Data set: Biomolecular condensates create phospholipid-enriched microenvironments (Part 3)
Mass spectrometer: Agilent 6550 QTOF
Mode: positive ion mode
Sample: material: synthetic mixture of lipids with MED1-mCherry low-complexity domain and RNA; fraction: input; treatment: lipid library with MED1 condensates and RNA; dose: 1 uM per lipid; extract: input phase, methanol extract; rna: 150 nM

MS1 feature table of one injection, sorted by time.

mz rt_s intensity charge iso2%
425.373 515 6.1e3 - -
227.129 515 5.9e3 - -
328.280 515 5.7e3 - -
583.414 515 5.7e3 - -
309.280 515 4.6e3 - -
363.361 515 4.5e3 - -
222.120 516 1.8e4 - -
338.342 516 1.8e4 - -
239.159 516 1.6e4 - -
335.331 516 1.5e4 - -
313.273 516 1.4e4 - -
269.211 516 1.2e4 - -
342.228 516 1.1e4 - -
278.182 516 1.1e4 - -
188.091 516 1.1e4 - -
134.081 516 9.2e3 - -
296.206 516 7.4e3 - -
349.346 516 7.2e3 - -
268.166 516 7.0e3 - -
284.200 516 6.6e3 - -
247.226 516 6.5e3 - -
358.225 516 5.5e3 - -
421.335 516 5.4e3 - -
234.148 516 5.0e3 - -
233.114 516 4.4e3 - -
252.171 517 2.1e4 - -
213.185 517 2.0e4 - -
121.051 517 1.9e4 - -
266.212 517 1.6e4 - -
755.533 517 1.4e4 2 -
265.253 517 1.2e4 - -
257.182 517 1.1e4 - -
267.196 517 1.1e4 - -
793.632 517 1.1e4 - -
255.194 517 1.1e4 - -
273.180 517 1.0e4 - -
357.238 517 1.0e4 - -
243.195 517 9.3e3 - -
256.192 517 8.0e3 - -
246.171 517 7.6e3 - -
303.269 517 6.6e3 - -
236.132 517 6.4e3 - -
339.338 517 5.9e3 - -
353.305 517 4.4e3 - -
277.251 518 1.6e4 - -
271.226 518 1.3e4 - -
224.165 518 1.2e4 - -
213.149 518 1.1e4 - -
241.182 518 1.1e4 - -
221.147 518 1.1e4 - -
301.239 518 1.1e4 - -
250.987 518 1.0e4 - -
391.285 518 1.0e4 - -
210.117 518 9.9e3 - -
297.278 518 9.7e3 - -
229.179 518 9.1e3 - -
355.322 518 8.5e3 - -
308.189 518 8.3e3 - -
314.264 518 7.0e3 - -
153.092 518 7.0e3 - -
261.167 518 6.9e3 - -
245.179 518 6.9e3 - -
214.122 518 6.4e3 - -
355.229 518 6.1e3 - -
195.110 518 5.7e3 - -
281.174 518 5.6e3 - -
318.060 518 5.5e3 - -
358.286 518 5.3e3 - -
272.225 518 5.1e3 - -
307.300 519 1.7e4 - -
410.254 519 1.6e4 - -
161.096 519 1.3e4 - -
574.911 519 1.0e4 - -
323.185 519 1.0e4 - -
309.173 519 1.0e4 - -
72.080 519 8.2e3 - -
279.269 519 7.8e3 - -
372.309 519 6.4e3 - -
278.209 519 6.1e3 - -
267.230 519 6.0e3 - -
210.156 519 5.9e3 - -
337.234 519 5.7e3 - -
275.164 519 5.7e3 - -
218.137 519 5.1e3 - -
191.071 519 4.9e3 - -
100.075 519 4.7e3 - -
292.191 520 2.1e4 - -
255.123 520 1.4e4 1 -
354.232 520 1.4e4 - -
341.199 520 1.0e4 - -
675.467 520 9.7e3 - -
428.269 520 9.2e3 - -
249.185 520 9.1e3 - -
399.355 520 8.4e3 - -
442.281 520 7.6e3 - -
663.455 520 7.4e3 - -
394.260 520 6.9e3 - -
286.235 520 6.1e3 - -
276.159 520 5.8e3 - -
230.142 520 5.7e3 - -
214.185 520 5.3e3 - -
258.208 520 5.1e3 - -
274.200 520 4.9e3 - -
348.189 520 4.5e3 - -
270.249 520 4.4e3 - -
384.344 520 3.8e3 - -
241.216 521 1.9e4 - -
792.628 521 1.8e4 - -
224.209 521 1.3e4 - -
219.174 521 1.2e4 - -
165.055 521 1.0e4 - -
332.185 521 7.0e3 - -
231.159 521 6.9e3 - -
109.101 521 6.6e3 - -
330.257 521 6.4e3 - -
316.245 521 6.4e3 - -
313.145 521 6.1e3 - -
261.221 521 6.0e3 - -
288.217 521 5.7e3 - -
265.214 521 5.7e3 - -
386.314 521 5.0e3 - -
415.240 521 4.9e3 - -
360.267 521 4.2e3 - -
255.232 522 1.7e4 - -
427.282 522 1.3e4 - -
267.159 522 1.2e4 - -
217.083 522 1.1e4 - -
282.279 522 8.1e3 - -
141.065 522 5.8e3 - -
254.147 522 5.8e3 - -
102.091 522 5.6e3 - -
399.283 522 4.6e3 - -
281.139 522 4.5e3 - -
152.107 522 4.3e3 - -
791.562 523 2.3e4 2 -
220.169 523 2.0e4 - -
299.257 523 1.3e4 - -
171.138 523 1.1e4 - -
171.111 523 8.2e3 - -
356.245 523 5.8e3 - -
355.012 523 4.9e3 - -
169.123 523 4.8e3 - -
370.333 523 4.7e3 - -
360.261 523 4.4e3 - -
191.143 523 4.0e3 - -
277.104 524 2.5e4 - -
358.211 524 1.9e4 - -
269.247 524 1.5e4 - -
280.191 524 9.2e3 - -
363.164 524 8.4e3 - -
259.158 524 7.9e3 - -
213.114 524 5.2e3 - -
239.199 524 5.1e3 - -
207.132 524 5.0e3 - -
600.137 524 4.7e3 - -
247.131 524 4.2e3 - -
115.049 524 3.9e3 - -
233.077 525 3.4e4 - -
383.328 525 1.5e4 - -
146.045 525 1.3e4 - -
185.154 525 1.2e4 - -
190.091 525 9.1e3 - -
580.131 525 7.6e3 - -
329.277 525 7.6e3 - -
261.161 525 6.6e3 - -
165.093 525 5.4e3 - -
258.203 525 4.9e3 - -
169.168 525 4.8e3 - -
345.274 525 4.7e3 - -
533.719 525 4.4e3 - -
290.284 525 3.9e3 - -
455.417 525 3.6e3 - -
308.220 525 3.4e3 - -
149.023 526 2.1e4 - -
148.061 526 1.6e4 - -
239.162 526 1.4e4 - -
269.139 526 1.0e4 - -
276.194 526 9.7e3 - -
221.189 526 6.0e3 - -
58.064 526 5.7e3 - -
406.014 526 5.7e3 - -
336.324 526 5.1e3 - -
602.114 526 4.7e3 - -
429.367 526 4.1e3 - -
295.262 526 4.1e3 - -
210.191 526 4.0e3 - -
208.122 527 1.9e4 - -
215.128 527 1.1e4 - -
205.159 527 9.9e3 - -
253.144 527 9.8e3 - -
167.099 527 8.2e3 - -
239.127 527 8.0e3 - -
251.133 527 4.7e3 - -
571.122 527 4.3e3 - -
302.039 527 4.3e3 - -
414.351 527 3.9e3 - -
206.079 528 1.4e4 - -
273.208 528 8.5e3 - -
141.091 528 7.9e3 - -
742.394 528 4.8e3 - -
